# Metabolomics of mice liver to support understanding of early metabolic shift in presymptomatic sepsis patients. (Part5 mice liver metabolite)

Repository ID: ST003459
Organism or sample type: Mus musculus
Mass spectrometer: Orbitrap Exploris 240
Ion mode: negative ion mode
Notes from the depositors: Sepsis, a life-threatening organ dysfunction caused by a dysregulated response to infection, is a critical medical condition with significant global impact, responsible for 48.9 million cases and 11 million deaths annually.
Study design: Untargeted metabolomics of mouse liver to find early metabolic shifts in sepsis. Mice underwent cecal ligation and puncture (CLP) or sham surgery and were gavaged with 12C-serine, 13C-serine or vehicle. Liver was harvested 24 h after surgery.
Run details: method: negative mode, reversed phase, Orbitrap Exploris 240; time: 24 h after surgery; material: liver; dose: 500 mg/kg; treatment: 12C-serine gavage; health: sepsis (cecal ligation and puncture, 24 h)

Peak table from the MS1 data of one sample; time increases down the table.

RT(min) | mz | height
6.95 | 888.006 | 4.4e4
6.95 | 806.948 | 4.1e4
6.95 | 131.071 | 3.6e4
6.95 | 433.246 | 3.3e4
6.96 | 653.801 | 1.5e5
6.96 | 202.108 | 1.5e5
6.96 | 316.188 | 5.9e4
6.96 | 306.159 | 5.4e4
6.96 | 683.844 | 5.2e4
6.96 | 270.182 | 4.8e4
6.96 | 712.849 | 4.5e4
6.96 | 225.161 | 3.3e4
6.97 | 514.325 | 5.9e4
6.97 | 378.203 | 5.2e4
6.97 | 487.306 | 4.6e4
6.97 | 497.335 | 3.5e4
6.97 | 510.312 | 3.5e4
6.97 | 243.026 | 3.4e4
6.98 | 344.219 | 8.9e4
6.98 | 102.933 | 5.4e4
6.98 | 348.193 | 5.3e4
6.98 | 527.270 | 4.9e4
6.99 | 342.240 | 2.1e5
6.99 | 207.066 | 8.4e4
6.99 | 236.093 | 6.5e4
7.00 | 127.076 | 1.0e5
7.00 | 456.233 | 9.1e4
7.00 | 199.043 | 8.7e4
7.00 | 752.335 | 7.3e4
7.00 | 103.040 | 7.1e4
7.00 | 196.025 | 6.9e4
7.00 | 172.098 | 5.1e4
7.00 | 413.277 | 3.4e4
7.01 | 415.235 | 7.2e4
7.01 | 163.040 | 4.4e4
7.01 | 318.004 | 3.2e4
7.03 | 180.989 | 1.2e5
7.03 | 137.024 | 5.8e4
7.03 | 629.364 | 5.6e4
7.03 | 134.895 | 5.4e4
7.03 | 186.904 | 4.6e4
7.03 | 133.907 | 4.4e4
7.03 | 406.235 | 3.9e4
7.04 | 143.935 | 8.6e4
7.04 | 241.054 | 4.0e4
7.05 | 253.919 | 1.2e5
7.05 | 324.007 | 3.6e4
7.06 | 557.331 | 6.0e4
7.06 | 334.036 | 6.0e4
7.06 | 157.087 | 4.8e4
7.07 | 182.989 | 7.9e4
7.07 | 514.325 | 7.1e4
7.07 | 565.323 | 6.8e4
7.07 | 285.080 | 6.7e4
7.07 | 487.306 | 6.5e4
7.07 | 497.335 | 3.2e4
7.08 | 488.205 | 1.7e5
7.08 | 561.254 | 7.6e4
7.08 | 364.188 | 6.3e4
7.08 | 410.189 | 5.2e4
7.08 | 102.934 | 5.2e4
7.08 | 437.208 | 4.7e4
7.08 | 490.268 | 3.8e4
7.08 | 510.257 | 3.3e4
7.09 | 609.235 | 1.4e5
7.09 | 825.419 | 1.3e5
7.09 | 230.986 | 1.3e5
7.09 | 723.228 | 1.2e5
7.09 | 645.212 | 9.7e4
7.09 | 672.231 | 7.9e4
7.09 | 255.088 | 6.0e4
7.09 | 294.982 | 4.6e4
7.09 | 483.238 | 3.5e4
7.10 | 227.093 | 2.2e5
7.10 | 261.134 | 2.2e5
7.10 | 119.908 | 1.1e5
7.10 | 142.914 | 5.0e4
7.10 | 171.947 | 4.0e4
7.10 | 174.926 | 3.3e4
7.12 | 471.265 | 1.2e5
7.12 | 754.400 | 8.3e4
7.13 | 84.991 | 3.9e4
7.13 | 962.008 | 3.8e4
7.13 | 293.103 | 3.7e4
7.16 | 213.015 | 4.6e4
7.16 | 372.214 | 4.3e4
7.17 | 419.251 | 1.3e5
7.17 | 392.232 | 1.2e5
7.17 | 666.207 | 1.2e5
7.17 | 552.214 | 1.2e5
7.17 | 615.210 | 7.3e4
7.17 | 832.427 | 3.7e4
7.17 | 343.140 | 3.3e4
7.17 | 447.093 | 3.3e4
7.18 | 398.191 | 1.0e5
7.18 | 376.224 | 8.7e4
7.18 | 588.191 | 8.3e4
7.18 | 195.103 | 7.7e4
7.18 | 151.113 | 5.8e4
7.18 | 415.238 | 5.6e4
7.18 | 485.224 | 4.4e4
7.18 | 219.066 | 3.6e4
7.19 | 102.934 | 5.3e4
7.21 | 126.881 | 1.6e5
7.21 | 375.166 | 3.8e4
7.22 | 173.082 | 8.5e4
7.24 | 294.982 | 5.0e4
7.24 | 575.271 | 4.2e4
7.24 | 230.986 | 4.2e4
7.25 | 185.082 | 1.4e5
7.25 | 183.005 | 1.3e5
7.25 | 167.108 | 7.8e4
7.25 | 752.382 | 5.9e4
7.25 | 701.384 | 4.2e4
7.25 | 360.239 | 3.4e4
7.26 | 249.032 | 8.2e4
7.27 | 390.240 | 9.2e4
7.27 | 301.931 | 8.6e4
7.27 | 171.947 | 4.1e4
7.27 | 504.233 | 3.4e4
7.27 | 289.906 | 3.3e4
7.28 | 332.020 | 1.6e5
7.28 | 125.097 | 1.4e5
7.28 | 329.927 | 1.1e5
7.28 | 209.080 | 8.2e4
7.28 | 321.991 | 8.1e4
7.28 | 287.023 | 7.6e4
7.28 | 299.096 | 6.3e4
7.28 | 102.934 | 6.1e4
7.28 | 355.010 | 3.8e4
7.29 | 241.039 | 2.0e5
7.29 | 224.027 | 8.5e4
7.29 | 276.994 | 5.8e4
7.29 | 328.026 | 5.6e4
7.29 | 225.025 | 5.5e4
7.29 | 243.124 | 4.1e4
7.30 | 510.330 | 5.2e4
7.30 | 155.071 | 4.4e4
7.31 | 255.070 | 6.1e4
7.31 | 362.031 | 5.5e4
7.32 | 503.252 | 1.9e5
7.32 | 348.051 | 1.4e5
7.32 | 338.023 | 6.8e4
7.34 | 271.166 | 7.9e4
7.34 | 102.934 | 5.0e4
7.35 | 145.087 | 7.3e4
7.36 | 303.145 | 6.5e4
7.37 | 231.124 | 6.6e4
7.37 | 255.124 | 3.4e4
7.38 | 357.197 | 1.0e5
7.38 | 465.182 | 7.5e4
7.38 | 501.159 | 5.0e4
7.38 | 528.177 | 4.2e4
7.39 | 255.062 | 9.9e4
7.39 | 371.255 | 8.4e4
7.39 | 579.175 | 6.1e4
7.39 | 259.119 | 3.5e4
7.39 | 231.160 | 3.3e4
7.40 | 241.039 | 1.4e5
7.40 | 385.961 | 1.1e5
7.40 | 625.430 | 1.0e5
7.40 | 224.027 | 8.4e4
7.40 | 241.073 | 6.6e4
7.40 | 225.025 | 5.8e4
7.40 | 271.119 | 3.9e4
7.41 | 185.082 | 1.5e5
7.41 | 102.934 | 5.0e4
7.42 | 531.286 | 1.7e5
7.42 | 599.274 | 1.7e5
7.42 | 485.281 | 1.2e5
7.42 | 521.257 | 1.1e5
7.42 | 548.276 | 8.7e4
7.42 | 273.135 | 3.9e4
7.44 | 210.077 | 6.5e4
7.44 | 331.140 | 3.4e4
7.44 | 265.108 | 3.3e4
7.45 | 251.129 | 5.9e4
7.45 | 243.172 | 4.9e4
7.46 | 299.027 | 1.6e5
7.46 | 313.112 | 3.5e4
7.46 | 300.026 | 3.3e4
7.47 | 416.277 | 7.1e4
7.47 | 152.035 | 3.7e4
7.47 | 257.139 | 3.4e4
7.48 | 403.198 | 4.2e4
7.48 | 271.167 | 3.7e4
7.49 | 165.979 | 2.2e5
7.50 | 253.145 | 3.9e4
7.51 | 512.269 | 1.1e5
7.52 | 435.958 | 6.5e4
7.54 | 185.118 | 9.7e4
7.54 | 269.086 | 5.7e4
7.55 | 188.951 | 7.3e4
7.55 | 294.065 | 6.4e4
7.55 | 144.962 | 4.5e4
7.58 | 417.213 | 8.1e4
7.58 | 102.933 | 4.7e4
7.59 | 134.987 | 1.4e5
7.59 | 345.155 | 1.3e5
7.59 | 152.035 | 7.9e4
